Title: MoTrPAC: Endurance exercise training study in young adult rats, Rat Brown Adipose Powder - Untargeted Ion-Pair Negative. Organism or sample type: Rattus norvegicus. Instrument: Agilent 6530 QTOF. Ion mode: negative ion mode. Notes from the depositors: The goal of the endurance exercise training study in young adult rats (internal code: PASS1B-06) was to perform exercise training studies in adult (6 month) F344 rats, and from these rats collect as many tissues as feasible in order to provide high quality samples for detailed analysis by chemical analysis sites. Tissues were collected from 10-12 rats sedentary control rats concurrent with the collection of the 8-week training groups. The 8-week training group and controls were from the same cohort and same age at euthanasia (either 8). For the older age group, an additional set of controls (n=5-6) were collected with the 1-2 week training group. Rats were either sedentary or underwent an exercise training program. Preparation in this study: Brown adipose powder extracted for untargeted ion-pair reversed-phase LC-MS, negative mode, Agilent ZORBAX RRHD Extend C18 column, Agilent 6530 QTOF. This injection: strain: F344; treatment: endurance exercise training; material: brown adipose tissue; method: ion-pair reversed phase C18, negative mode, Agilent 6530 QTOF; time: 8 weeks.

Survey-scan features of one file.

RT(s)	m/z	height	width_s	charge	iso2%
66	1197.468	3.2e3	7	2	-
66	354.954	3.1e3	5	-	-
66	934.978	3.1e3	4	-	-
66	1174.447	3.0e3	6	-	-
66	912.884	2.8e3	5	-	-
66	1067.472	2.7e3	5	2	-
66	1143.003	2.7e3	6	-	-
66	984.471	2.7e3	5	2	-
66	1029.051	2.4e3	5	-	-
66	1117.946	2.3e3	7	-	-
66	1017.482	2.1e3	4	2	-
67	1098.926	6.9e3	5	1	-
67	618.945	6.4e3	8	-	-
67	1146.923	6.0e3	8	-	-
67	1008.864	5.7e3	5	-	-
67	254.975	5.4e3	5	-	-
67	1196.901	5.2e3	4	-	-
67	1074.464	5.0e3	5	1	-
67	1075.955	4.6e3	4	-	-
67	1147.971	4.2e3	7	2	-
67	669.083	4.1e3	5	-	-
67	1156.460	4.1e3	6	-	-
67	1115.464	3.5e3	5	2	-
67	963.014	3.3e3	7	-	-
67	701.030	2.8e3	7	-	-
67	918.930	2.7e3	9	-	-
68	1140.452	3.9e3	7	-	-
68	1060.996	2.7e3	4	-	-
68	1058.472	2.7e3	6	-	-
70	154.063	7.8e3	4	-	-
70	201.027	2.6e3	4	-	-
71	217.004	1.1e4	4	-	-
71	127.002	7.6e3	3	-	-
71	299.007	7.0e3	4	-	-
71	116.929	5.3e3	4	-	-
71	981.019	4.5e3	8	-	-
73	268.104	4.4e3	4	-	-
74	895.313	9.1e3	3	-	-
74	325.125	8.6e3	4	-	-
74	345.143	7.5e3	3	-	-
74	375.153	6.5e3	4	-	-
74	150.079	3.2e3	5	-	-
74	286.979	2.6e3	4	-	-
75	535.142	8.5e3	3	-	-
75	750.197	7.5e3	3	-	-
75	339.064	7.2e3	6	-	-
75	1162.213	6.6e3	4	-	-
75	1169.284	6.3e3	3	-	-
75	875.215	5.8e3	4	-	-
75	1000.231	4.8e3	4	-	-
75	848.196	2.8e3	4	-	-
75	459.140	2.5e3	5	-	-
75	723.181	2.5e3	4	-	-
75	653.121	2.3e3	6	-	-
76	1160.217	1.2e4	4	-	-
76	846.194	1.1e4	4	-	-
76	1096.225	1.1e4	4	1	-
76	1140.267	7.9e3	5	1	-
76	841.120	7.6e3	3	-	-
76	1125.246	6.2e3	4	-	-
76	1123.259	5.1e3	4	-	-
76	1010.179	4.5e3	3	-	-
76	973.208	4.0e3	4	-	-
76	591.090	3.8e3	4	-	-
76	929.164	2.6e3	4	-	-
77	991.174	1.0e4	4	1	-
77	616.130	9.9e3	4	1	20
77	741.144	9.0e3	4	-	-
77	866.159	8.4e3	4	1	-
77	998.244	5.8e3	4	-	-
77	508.123	5.3e3	6	-	-
77	873.230	4.6e3	4	-	-
77	503.047	3.1e3	4	-	-
77	89.025	2.7e3	8	-	-
77	376.035	2.4e3	4	-	-
77	81.954	2.3e3	7	-	-
77	111.948	2.3e3	7	-	-
77	748.215	2.3e3	4	-	-
77	464.079	2.1e3	5	-	-
78	720.163	8.9e3	4	-	-
78	845.177	7.7e3	4	-	-
78	1144.314	6.3e3	4	-	-
78	970.190	5.4e3	4	-	-
78	278.982	4.0e3	6	-	-
78	521.034	2.9e3	5	-	-
79	466.125	1.1e4	5	1	-
79	643.250	1.1e4	4	-	-
79	768.264	9.5e3	4	-	-
79	1017.272	6.6e3	4	-	-
79	286.061	6.2e3	5	-	-
79	898.317	5.4e3	3	-	-
79	767.246	5.2e3	3	-	-
79	769.278	4.9e3	4	-	-
79	304.071	4.3e3	8	-	-
79	628.178	3.5e3	4	-	-
79	298.115	3.4e3	7	-	-
79	831.255	2.5e3	5	-	-
79	527.087	2.1e3	6	-	-
80	310.126	1.2e4	4	1	-
80	118.052	8.3e3	7	-	-
80	1045.011	6.6e3	5	-	-
80	669.205	6.1e3	4	-	-
80	396.120	5.8e3	4	-	-
80	271.005	5.4e3	5	-	-
80	964.307	4.8e3	4	-	-
80	166.030	4.5e3	3	-	-
80	426.132	4.1e3	4	-	-
80	345.097	3.6e3	4	-	-
80	267.104	2.8e3	4	-	-
80	174.089	2.8e3	5	-	-
80	334.082	2.4e3	4	-	-
80	131.082	2.4e3	5	-	-
80	605.200	2.1e3	8	-	-
81	327.124	9.9e3	4	1	-
81	408.133	5.4e3	4	-	-
81	277.059	3.2e3	4	-	-
81	157.037	2.2e3	4	-	-
82	114.056	6.5e3	4	-	-
82	411.096	6.5e3	4	-	-
82	393.087	3.0e3	4	-	-
83	59.015	6.5e3	13	-	-
83	98.008	4.1e3	5	-	-
83	536.163	2.7e3	3	-	-
83	665.215	2.1e3	4	-	-
84	173.094	8.9e3	4	-	-
84	168.043	5.1e3	15	-	-
84	307.075	3.5e3	6	-	-
84	506.144	3.0e3	6	-	-
84	735.228	2.9e3	4	-	-
85	383.099	7.1e3	5	-	-
85	693.185	6.5e3	4	-	-
85	510.120	6.4e3	4	-	-
85	129.020	3.4e3	10	-	-
85	352.021	3.2e3	5	-	-
85	448.092	2.5e3	7	-	-
85	971.247	2.1e3	12	-	-
85	997.199	2.0e3	4	-	-
86	605.116	9.7e3	7	1	10
86	299.138	7.1e3	9	1	-
86	768.117	5.6e3	16	1	-
86	406.149	5.1e3	5	-	-
86	359.158	5.1e3	5	-	-
86	788.180	4.9e3	5	-	-
86	99.009	4.5e3	11	-	-
86	647.163	3.7e3	13	-	-
86	346.056	3.5e3	16	-	-
86	211.002	3.1e3	8	-	-
86	214.182	3.0e3	7	-	-
86	810.163	2.9e3	13	-	-
86	784.087	2.8e3	16	-	-
86	103.041	2.6e3	5	-	-
86	130.944	2.4e3	11	-	-
86	615.084	2.4e3	9	-	-
86	289.070	2.1e3	8	-	-
86	982.992	2.1e3	40	-	-
87	279.073	1.1e4	9	1	-
87	173.010	7.1e3	11	-	-
87	255.133	6.2e3	6	-	-
87	349.092	5.2e3	7	1	37
87	412.118	4.0e3	7	-	-
87	355.060	3.9e3	8	-	-
87	112.988	3.4e3	10	-	-
87	121.089	3.4e3	6	-	-
87	142.999	3.4e3	11	-	-
87	611.144	3.3e3	6	-	-
87	313.010	3.1e3	8	-	-
87	296.136	3.1e3	8	-	-
87	418.135	2.8e3	7	-	-
87	430.091	2.8e3	6	-	-
87	806.068	2.6e3	16	-	-
87	111.010	2.6e3	9	-	-
87	607.037	2.5e3	8	-	-
87	388.178	2.5e3	7	-	-
87	287.007	2.4e3	22	-	-
87	332.040	2.3e3	16	-	-
87	295.047	2.2e3	6	-	-
87	260.150	2.2e3	6	-	-
87	828.050	2.1e3	15	-	-
88	274.061	5.4e3	10	-	-
88	649.079	3.9e3	11	-	-
88	331.119	3.9e3	8	-	-
88	320.075	3.4e3	20	-	-
88	361.077	3.3e3	10	1	-
88	442.074	3.0e3	11	-	-
88	436.058	2.8e3	9	-	-
88	356.065	2.8e3	8	-	-
88	413.125	2.5e3	7	-	-
89	198.075	5.6e3	9	-	-
89	292.034	3.4e3	10	-	-
89	431.094	2.7e3	9	1	60
89	377.043	2.6e3	9	-	-
91	669.145	2.2e3	13	-	-
91	456.041	2.2e3	5	-	-
91	494.119	2.2e3	9	-	-
91	477.025	2.1e3	13	-	-
92	486.080	4.3e3	15	-	-
92	458.043	2.4e3	8	-	-
93	314.028	7.7e3	15	-	-
93	1092.200	2.5e3	13	-	-
94	951.182	3.5e3	13	-	-
